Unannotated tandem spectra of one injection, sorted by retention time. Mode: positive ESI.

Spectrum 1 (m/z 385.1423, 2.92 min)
110.0703; 464
181.0860; 235
182.0900; 191
191.0700; 119
191.0935; 205
194.0372; 350
221.0623; 189
222.1093; 141
237.0570; 999
340.2205; 176

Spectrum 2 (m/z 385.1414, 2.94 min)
110.0722; 787
156.0749; 366
181.0835; 585
191.0892; 138
194.0375; 642
196.0532; 213
225.0558; 248
237.0555; 999
295.0867; 175
340.2210; 278

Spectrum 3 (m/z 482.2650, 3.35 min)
99.0472; 400
120.0808; 681
136.0718; 450
165.0528; 425
170.0610; 487
187.1514; 532
209.0901; 475
277.1572; 421
346.1352; 417
482.2614; 999

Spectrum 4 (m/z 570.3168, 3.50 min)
130.0490; 265
147.0760; 267
150.0572; 213
164.0742; 471
182.0822; 282
197.1314; 225
242.1097; 213
245.1089; 290
511.2957; 213
570.3184; 999

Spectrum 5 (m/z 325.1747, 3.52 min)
96.0797; 29
120.0791; 57
126.0922; 120
136.0759; 999
137.0568; 42
137.0785; 116
140.0687; 48
164.0701; 835
165.0766; 44
201.0877; 28

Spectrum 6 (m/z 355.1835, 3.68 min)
136.0757; 229
137.0811; 81
138.0545; 294
150.0372; 65
150.0899; 57
152.0672; 133
162.0592; 52
180.0633; 178
196.0956; 999
197.0993; 129

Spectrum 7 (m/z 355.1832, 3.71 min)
126.0912; 52
136.0751; 194
137.0818; 71
138.0542; 157
152.0686; 117
180.0634; 203
184.0598; 73
196.0952; 999
197.0967; 120
198.0728; 72

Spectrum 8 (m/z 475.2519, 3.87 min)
126.0933; 86
169.0591; 111
171.0762; 200
180.0999; 999
181.1019; 159
183.0769; 92
290.1419; 112
350.1686; 225
415.2225; 81
475.2509; 704

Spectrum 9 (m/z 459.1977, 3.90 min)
136.0747; 83
166.0860; 999
167.0918; 103
169.0675; 67
180.1017; 96
216.0710; 64
218.0504; 93
274.0912; 239
275.0923; 109
279.1066; 65

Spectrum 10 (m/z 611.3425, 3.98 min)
180.1039; 231
343.1588; 345
344.1685; 653
345.1782; 321
470.2618; 655
471.2714; 443
486.2550; 509
487.2573; 153
609.3270; 377
611.3426; 999

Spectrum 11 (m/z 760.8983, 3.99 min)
173.0921; 149
180.0987; 140
201.1263; 124
219.1329; 999
220.1370; 162
229.1158; 134
290.1638; 317
305.1783; 119
418.2292; 226
546.2792; 172

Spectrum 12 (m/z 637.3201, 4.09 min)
343.1635; 518
344.1704; 999
345.1733; 201
468.2492; 44
469.2574; 192
470.2564; 54
512.2365; 118
513.2370; 45
635.3049; 49
637.3193; 290

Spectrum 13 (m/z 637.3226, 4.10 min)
343.1646; 496
344.1713; 999
345.1753; 211
346.1747; 30
468.2452; 32
469.2552; 155
470.2570; 43
512.2392; 118
635.3052; 33
637.3221; 261

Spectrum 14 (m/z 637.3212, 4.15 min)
343.1636; 369
344.1710; 999
345.1740; 186
346.1768; 25
468.2463; 23
469.2545; 214
470.2588; 68
512.2368; 145
513.2405; 38
637.3212; 358

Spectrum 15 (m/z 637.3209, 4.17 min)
343.1630; 369
344.1705; 999
345.1744; 200
346.1763; 26
469.2535; 166
470.2583; 55
512.2369; 117
513.2393; 39
637.3193; 257

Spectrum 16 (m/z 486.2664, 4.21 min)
164.0726; 89
180.1017; 227
182.0818; 87
184.1070; 78
196.1061; 199
247.0586; 90
345.1388; 280
361.1870; 999
362.1887; 151
484.2964; 94

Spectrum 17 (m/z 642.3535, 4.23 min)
168.0988; 451
178.0868; 330
180.1022; 248
293.1824; 292
303.1707; 412
321.1802; 427
466.2308; 381
484.2417; 999
485.2454; 532
498.2587; 718

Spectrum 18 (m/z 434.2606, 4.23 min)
95.0503; 175
126.0902; 141
168.1004; 129
180.0975; 226
309.1780; 315
310.1285; 406
311.1365; 999
312.1355; 180
321.1813; 135
434.2583; 596

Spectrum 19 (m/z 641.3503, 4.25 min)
150.0896; 264
168.1015; 389
178.0854; 323
196.0959; 285
275.1743; 275
303.1678; 626
321.1766; 999
466.2339; 233
484.2400; 837
498.2524; 448

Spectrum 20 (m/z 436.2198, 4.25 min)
124.0734; 104
126.0932; 89
180.1036; 175
181.1085; 125
194.1026; 334
263.1719; 116
309.1775; 190
311.1365; 999
312.1404; 210
345.1852; 105

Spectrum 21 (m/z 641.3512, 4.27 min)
168.1004; 342
178.0862; 249
180.0984; 321
275.1682; 270
303.1677; 548
321.1792; 999
466.2365; 358
484.2441; 836
485.2410; 262
498.2558; 407

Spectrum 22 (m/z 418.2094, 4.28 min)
107.0741; 33
120.0807; 76
180.1035; 41
221.1089; 33
234.1126; 38
235.1202; 119
249.1366; 62
250.1408; 31
294.1337; 999
295.1391; 214

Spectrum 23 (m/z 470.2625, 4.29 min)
126.0915; 44
166.0859; 115
178.0864; 36
180.1015; 92
272.1508; 33
285.1578; 65
344.1715; 69
345.1787; 999
346.1823; 212
470.2616; 243

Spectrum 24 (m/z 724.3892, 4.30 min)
180.1014; 69
470.2663; 67
472.2125; 65
473.2094; 293
474.2177; 258
598.3124; 81
599.3018; 461
600.3121; 181
722.3762; 324
724.3912; 999

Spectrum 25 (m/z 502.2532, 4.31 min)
180.1007; 106
194.0827; 166
199.1033; 110
209.1025; 999
210.1079; 401
301.1488; 64
333.1797; 476
334.1823; 156
345.1396; 337
346.1468; 63

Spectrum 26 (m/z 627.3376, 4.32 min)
180.1007; 227
331.1647; 155
344.1726; 102
345.1436; 378
346.1534; 137
359.1582; 999
360.1604; 252
466.2383; 85
468.2462; 151
484.2412; 170

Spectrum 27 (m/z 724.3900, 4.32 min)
180.1029; 60
307.1222; 33
417.1571; 31
473.2081; 98
474.2163; 177
598.2983; 50
599.2983; 613
600.3047; 253
722.3704; 108
724.3853; 999

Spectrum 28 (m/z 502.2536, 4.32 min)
180.1034; 135
194.0809; 101
209.1032; 999
210.1095; 290
291.1671; 55
301.1482; 94
333.1789; 554
334.1815; 121
345.1442; 290
346.1460; 62

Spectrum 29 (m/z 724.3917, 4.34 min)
180.1051; 57
229.0455; 32
305.1828; 28
473.2120; 71
474.2289; 136
599.3052; 485
600.3077; 219
601.3104; 73
722.3750; 71
724.3910; 999

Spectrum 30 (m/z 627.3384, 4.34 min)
180.1017; 183
301.1523; 183
343.1637; 177
344.1716; 287
345.1459; 212
359.1582; 568
468.2474; 999
469.2511; 400
593.3315; 742
594.3320; 247

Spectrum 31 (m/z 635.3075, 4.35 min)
180.0988; 66
229.0500; 111
343.1298; 207
344.1647; 45
345.1419; 47
450.2103; 45
510.2241; 999
511.2285; 288
512.2350; 99
635.3116; 150

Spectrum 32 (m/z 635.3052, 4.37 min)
168.1026; 76
180.1000; 222
181.1103; 78
229.0507; 157
343.1295; 263
344.1651; 75
345.1797; 106
510.2242; 999
511.2298; 234
635.3095; 273

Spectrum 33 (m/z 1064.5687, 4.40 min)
420.2341; 29
591.3215; 37
593.3318; 818
594.3383; 222
595.3486; 999
596.3488; 283
597.3623; 49

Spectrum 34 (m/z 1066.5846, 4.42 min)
593.3349; 127
594.3354; 76
595.3456; 999
596.3538; 325
597.3616; 41

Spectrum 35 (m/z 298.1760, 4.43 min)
124.0749; 213
126.0910; 632
152.0701; 268
166.0864; 999
178.0853; 358
180.1014; 570
213.1376; 206
272.1496; 344
285.1585; 878
286.1613; 261

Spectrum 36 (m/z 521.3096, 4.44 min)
180.1044; 34
185.1335; 32
213.1339; 34
271.1420; 399
271.2995; 31
272.1496; 999
273.1551; 191
396.2259; 226
397.2356; 178
521.3134; 149

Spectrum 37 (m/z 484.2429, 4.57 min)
152.0720; 165
166.0821; 86
180.1009; 215
271.1451; 92
286.1388; 88
299.1347; 130
301.1508; 82
331.1620; 324
359.1588; 999
360.1592; 185

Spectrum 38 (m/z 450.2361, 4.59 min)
128.0689; 53
180.0992; 48
250.1059; 54
251.1155; 59
310.1284; 108
325.1523; 999
326.1556; 143
327.1585; 52
430.3292; 180
431.3337; 49

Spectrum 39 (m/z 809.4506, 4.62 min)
126.0915; 63
180.1032; 142
343.1608; 71
471.2645; 141
494.2327; 63
522.2386; 69
593.3318; 144
595.3450; 999
596.3462; 633
597.3381; 95

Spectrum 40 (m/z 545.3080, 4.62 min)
180.1005; 234
271.1356; 212
272.1511; 327
297.1561; 542
298.1623; 999
299.1691; 168
421.2279; 698
422.2370; 823
423.2446; 277
545.3073; 246

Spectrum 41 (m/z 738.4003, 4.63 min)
180.0995; 999
252.1168; 133
303.1675; 285
305.1884; 104
324.1000; 331
325.1111; 88
420.2261; 98
434.2238; 321
435.2238; 156
595.3405; 160

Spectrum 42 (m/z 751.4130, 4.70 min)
168.1006; 70
180.1013; 999
181.1098; 97
225.1315; 60
305.1898; 180
353.2290; 69
379.1260; 66
447.2365; 347
448.2516; 72
751.4156; 66

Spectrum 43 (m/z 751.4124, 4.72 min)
99.0472; 77
131.0699; 77
133.0849; 306
177.1132; 177
180.1004; 999
293.1208; 73
293.1865; 228
319.1294; 80
336.1231; 107
447.2312; 266

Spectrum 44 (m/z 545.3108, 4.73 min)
180.1007; 126
272.1487; 423
297.1586; 305
298.1662; 999
299.1718; 221
420.2302; 285
421.2310; 120
422.2458; 153
423.2432; 106
545.3135; 156

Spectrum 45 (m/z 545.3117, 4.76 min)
133.0901; 194
225.1331; 159
271.1436; 259
272.1505; 407
297.1614; 386
298.1659; 999
299.1714; 230
420.2326; 388
422.2439; 156
545.3054; 158

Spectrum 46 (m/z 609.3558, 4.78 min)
124.0755; 40
126.0890; 35
180.1013; 999
181.1030; 67
287.1376; 33
303.1685; 172
304.1705; 37
359.1919; 209
484.2769; 288
485.2809; 88

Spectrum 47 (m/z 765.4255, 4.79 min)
171.0875; 80
180.1008; 148
305.1794; 67
449.1388; 53
470.2607; 157
481.8044; 49
593.3369; 58
595.3495; 999
596.3507; 407
697.1519; 58

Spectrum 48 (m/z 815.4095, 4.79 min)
120.0792; 62
165.0735; 84
180.0995; 189
386.1496; 65
469.8796; 77
488.1642; 63
595.3500; 999
596.3372; 352
597.3468; 103
778.2746; 66

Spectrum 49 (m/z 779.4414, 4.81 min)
180.1017; 132
185.1004; 94
343.1594; 43
344.1585; 47
470.2625; 109
593.3217; 43
594.3268; 49
595.3435; 999
596.3484; 435
597.3582; 96

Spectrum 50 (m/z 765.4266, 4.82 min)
97.0305; 54
151.0763; 67
180.0991; 140
211.0944; 55
360.1902; 54
470.2575; 196
471.2597; 64
593.3278; 118
595.3494; 999
596.3455; 298

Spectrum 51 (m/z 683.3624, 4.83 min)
194.1160; 317
204.0994; 268
266.1007; 999
267.1034; 131
268.1143; 281
293.1811; 98
303.1646; 255
319.1975; 254
333.1766; 88
391.1815; 141

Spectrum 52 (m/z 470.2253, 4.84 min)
107.0772; 73
145.1014; 63
163.0758; 60
168.0976; 66
180.0959; 92
183.1089; 67
223.1373; 58
273.1578; 132
301.1493; 999
302.1583; 165

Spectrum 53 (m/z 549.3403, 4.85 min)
180.1036; 33
299.1735; 645
300.1808; 999
301.1873; 347
302.1914; 44
424.2584; 226
425.2615; 147
426.2735; 197
427.2762; 51
549.3398; 214

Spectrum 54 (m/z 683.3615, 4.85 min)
194.1172; 364
204.1019; 290
250.1083; 119
266.1012; 999
267.1048; 150
268.1161; 204
293.1849; 132
303.1689; 431
319.1982; 156
391.1822; 173

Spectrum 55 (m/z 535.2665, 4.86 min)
135.0809; 74
166.0866; 70
168.1006; 81
180.1041; 73
293.1224; 234
350.0995; 74
409.1779; 622
410.1809; 999
411.1867; 196
535.2693; 351

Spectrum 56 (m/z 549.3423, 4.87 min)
299.1727; 538
300.1804; 999
301.1842; 209
302.1887; 32
424.2580; 126
425.2626; 162
426.2691; 63
549.3403; 162

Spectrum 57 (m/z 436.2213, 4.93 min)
126.0933; 96
130.0645; 623
144.0432; 999
166.0853; 74
168.1010; 81
180.1005; 135
196.0959; 139
213.1600; 86
287.1560; 71
433.3462; 85

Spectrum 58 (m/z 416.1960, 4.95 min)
114.0674; 157
130.0661; 245
219.0888; 145
229.1341; 193
294.1368; 217
299.1349; 179
342.1623; 143
356.1709; 231
357.1745; 216
416.1978; 999

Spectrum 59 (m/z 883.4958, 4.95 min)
468.2539; 245
490.3504; 555
491.3622; 292
589.3094; 259
591.3156; 294
592.3201; 169
593.3264; 288
758.4112; 288
881.4771; 406
883.4991; 999

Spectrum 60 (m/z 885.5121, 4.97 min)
468.2442; 197
469.2575; 98
490.3534; 110
591.3104; 121
592.3156; 94
593.3308; 220
758.4026; 116
760.4276; 136
883.5011; 608
885.5118; 999

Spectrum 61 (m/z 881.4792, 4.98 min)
468.2436; 486
490.3517; 383
589.3032; 523
591.3149; 781
592.3245; 330
593.3235; 688
758.4266; 525
759.4170; 306
760.4218; 538
881.4756; 999

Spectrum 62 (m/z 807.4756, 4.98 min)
180.1017; 216
213.1321; 113
214.1178; 116
448.2279; 53
470.2687; 90
490.3532; 50
593.3072; 44
595.3497; 999
596.3513; 348
597.3667; 50

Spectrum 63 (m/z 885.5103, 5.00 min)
343.1630; 152
468.2433; 125
591.3206; 220
592.3138; 92
593.3240; 170
595.3486; 70
760.4232; 221
761.4406; 70
883.4905; 316
885.5068; 999

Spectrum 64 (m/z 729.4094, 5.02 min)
180.1032; 75
209.1565; 29
287.1153; 52
305.1268; 235
323.1301; 33
420.2233; 36
439.2755; 26
499.2563; 999
500.2611; 244
501.2641; 80

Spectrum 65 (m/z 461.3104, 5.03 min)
97.0661; 56
111.0797; 80
123.1193; 56
149.1311; 605
167.1407; 949
168.1463; 113
185.1535; 999
186.1548; 121
213.1480; 81
231.1582; 237

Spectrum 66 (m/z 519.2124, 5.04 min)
180.0972; 39
316.0943; 131
317.0986; 55
334.1054; 999
335.1093; 228
376.1114; 67
394.1267; 183
395.1312; 34
459.1876; 270
460.1963; 62

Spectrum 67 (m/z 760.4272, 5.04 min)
180.1051; 45
335.2043; 39
343.1671; 999
344.1712; 167
395.2316; 41
456.2567; 74
468.2507; 542
469.2543; 174
472.2752; 36
760.4304; 491

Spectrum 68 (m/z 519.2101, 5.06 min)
316.0969; 83
317.0958; 35
334.1060; 999
335.1079; 211
376.1161; 66
394.1281; 181
395.1299; 37
459.1905; 179
460.1962; 89
519.2072; 53

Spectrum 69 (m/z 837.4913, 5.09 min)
180.0992; 338
422.2359; 683
429.2592; 554
545.3082; 999
547.3242; 926
548.3353; 530
589.3335; 339
595.3518; 267
835.4730; 631
837.4926; 895

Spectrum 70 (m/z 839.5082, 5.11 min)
180.1020; 165
422.2394; 194
521.3074; 141
545.3188; 157
547.3265; 999
548.3276; 284
595.3532; 121
836.4803; 129
837.4761; 249
839.5089; 957

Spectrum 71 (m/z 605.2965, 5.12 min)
180.1001; 149
287.1405; 78
299.1323; 132
301.1559; 999
302.1570; 108
317.1480; 97
343.1631; 68
345.1442; 75
470.2594; 73
484.2427; 184

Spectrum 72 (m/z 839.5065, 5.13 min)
194.1172; 163
422.2458; 242
423.2421; 134
545.3110; 270
546.3102; 134
547.3271; 862
548.3268; 170
590.3469; 129
837.4849; 271
839.5030; 999

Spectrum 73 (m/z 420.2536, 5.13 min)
108.0789; 135
126.0920; 361
168.1006; 999
169.1049; 125
275.1721; 155
293.1833; 227
297.1585; 189
298.1630; 686
299.1747; 129
418.2124; 112

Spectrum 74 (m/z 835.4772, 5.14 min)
194.1143; 198
420.2289; 135
422.2410; 169
429.2605; 245
545.3124; 794
546.3154; 224
547.3244; 999
589.3350; 202
712.3991; 128
835.4717; 213

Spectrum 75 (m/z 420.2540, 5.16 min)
126.0937; 284
150.0872; 284
168.1006; 999
272.1476; 188
293.1804; 345
294.1337; 299
295.1380; 353
297.1536; 217
298.1648; 403
299.1677; 246

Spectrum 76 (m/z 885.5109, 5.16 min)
343.1641; 256
468.2473; 342
491.2193; 163
593.3278; 785
594.3419; 365
595.3498; 150
760.4337; 208
761.4308; 148
883.4793; 209
885.5075; 999

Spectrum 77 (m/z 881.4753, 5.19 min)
180.0960; 450
343.1579; 442
466.2395; 475
467.2272; 375
468.2425; 678
591.3155; 557
593.3221; 886
758.4071; 396
760.4036; 457
881.4742; 999

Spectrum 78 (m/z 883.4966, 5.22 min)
468.2417; 186
591.3158; 165
592.3282; 187
593.3314; 152
594.3332; 129
595.3460; 137
596.3663; 121
758.3979; 167
881.4595; 499
883.4948; 999

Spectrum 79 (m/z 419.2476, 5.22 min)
126.0906; 470
150.0915; 145
168.1005; 999
233.1620; 100
275.1770; 123
293.1880; 228
294.1332; 104
295.1424; 398
298.1658; 345
401.2268; 114

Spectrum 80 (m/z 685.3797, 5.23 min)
126.0928; 177
168.0967; 157
250.1114; 253
268.1195; 999
269.1165; 192
272.1237; 206
293.1843; 169
303.1637; 161
327.1252; 151
393.2054; 186

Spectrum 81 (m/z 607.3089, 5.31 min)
121.1041; 102
166.0853; 261
168.1013; 152
271.1412; 152
289.1521; 415
290.1538; 155
299.1387; 135
315.0497; 250
480.1279; 999
481.1321; 371

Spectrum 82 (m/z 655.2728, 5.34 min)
126.0879; 121
150.0946; 76
168.1016; 67
180.0972; 208
181.1013; 69
211.1487; 66
218.1153; 64
236.1350; 146
492.2876; 82
655.2763; 999

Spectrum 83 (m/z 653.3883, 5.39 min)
122.0963; 37
176.1064; 53
194.1176; 58
218.1184; 38
236.1259; 999
237.1285; 141
293.1808; 63
361.2053; 259
362.2131; 113
532.2261; 33

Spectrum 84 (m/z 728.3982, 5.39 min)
311.1398; 415
312.1381; 101
376.2036; 105
436.2188; 483
470.2579; 233
471.2633; 91
593.3320; 93
595.3459; 999
596.3472; 633
597.3519; 141

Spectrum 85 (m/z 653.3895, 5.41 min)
134.0949; 24
168.1021; 43
176.1033; 45
194.1183; 32
218.1089; 26
236.1267; 999
237.1270; 75
293.1895; 32
361.2078; 168
362.2061; 35

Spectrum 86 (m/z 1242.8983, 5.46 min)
373.2702; 177
374.2768; 80
426.3211; 999
427.3210; 266
817.5734; 910
818.5840; 672
819.5672; 102
834.6022; 652
835.6169; 247
836.6110; 133

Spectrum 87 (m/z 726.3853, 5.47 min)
355.2560; 155
416.1937; 167
541.2747; 223
593.3348; 126
599.2935; 164
600.2964; 137
601.2984; 472
602.3005; 184
666.3450; 167
726.3856; 999

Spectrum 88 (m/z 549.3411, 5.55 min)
126.0937; 43
134.0960; 134
135.0996; 35
180.1005; 999
181.1036; 76
245.1608; 44
255.1504; 36
256.1464; 38
257.1635; 313
547.3510; 40

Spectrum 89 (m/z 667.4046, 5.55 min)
134.0983; 58
138.0964; 46
176.1075; 126
177.0774; 40
194.1169; 71
250.1433; 999
251.1461; 292
319.2051; 85
375.2273; 256
376.2319; 73

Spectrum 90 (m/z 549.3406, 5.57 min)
122.0968; 24
134.0947; 207
138.0913; 24
180.1003; 999
181.1043; 56
255.1449; 42
257.1608; 282
258.1635; 40
299.1728; 35
305.1804; 38

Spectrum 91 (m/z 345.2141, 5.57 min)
146.0586; 342
147.0544; 357
161.0698; 187
171.0616; 310
184.0737; 498
185.0709; 196
199.0865; 177
206.0637; 265
216.0713; 183
285.1934; 999

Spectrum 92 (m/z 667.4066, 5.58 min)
168.0997; 41
176.1055; 137
180.0997; 77
194.1169; 155
232.1299; 55
250.1423; 999
251.1460; 241
293.1802; 49
375.2242; 380
376.2278; 141

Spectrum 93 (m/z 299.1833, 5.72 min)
95.0909; 43
96.0832; 40
108.0808; 198
126.0915; 57
138.0882; 83
168.1017; 168
169.1042; 54
180.1015; 999
181.1050; 56
190.1290; 36

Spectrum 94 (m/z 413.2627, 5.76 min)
101.0626; 71
105.0664; 83
107.0911; 80
152.0748; 59
156.0865; 65
158.1079; 59
173.0986; 71
175.1485; 123
410.3383; 73
413.2596; 999

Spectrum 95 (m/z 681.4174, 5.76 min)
126.0883; 68
176.1051; 168
180.0958; 54
188.1476; 51
194.1169; 105
264.1565; 999
265.1608; 223
319.1937; 64
389.2352; 371
390.2403; 69

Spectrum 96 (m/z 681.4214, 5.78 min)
176.1041; 200
180.1001; 78
194.1171; 100
264.1560; 999
265.1635; 152
319.2023; 91
351.2135; 61
371.1735; 59
389.2395; 366
595.3461; 76

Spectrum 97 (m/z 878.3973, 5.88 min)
180.0995; 69
245.1140; 71
293.1910; 111
308.1245; 999
309.1329; 147
326.1293; 168
485.2553; 66
503.2566; 76
728.8264; 77
827.5292; 75

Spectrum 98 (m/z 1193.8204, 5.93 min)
413.2644; 999
414.2689; 236
415.2716; 34
431.2759; 32
803.5419; 528
804.5483; 303
805.5491; 82

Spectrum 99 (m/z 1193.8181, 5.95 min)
413.2640; 999
414.2679; 247
415.2698; 40
803.5403; 662
804.5477; 370
805.5463; 88
806.5551; 22

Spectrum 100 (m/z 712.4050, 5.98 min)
159.1537; 57
171.0669; 58
180.0974; 149
209.0747; 60
295.1407; 432
296.1407; 63
418.1988; 56
420.2238; 999
421.2234; 291
710.3995; 64

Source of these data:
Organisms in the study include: Homo sapiens, Bacteria
Acquired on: Orbitrap Fusion
Preparation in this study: Fecal samples; TMT MS3 quantitative proteomics on Orbitrap Fusion; metabolomics by LC-MS/MS on Bruker Maxis qTOF.
Dataset: UC Severity Multiomics MSV000082094
MassIVE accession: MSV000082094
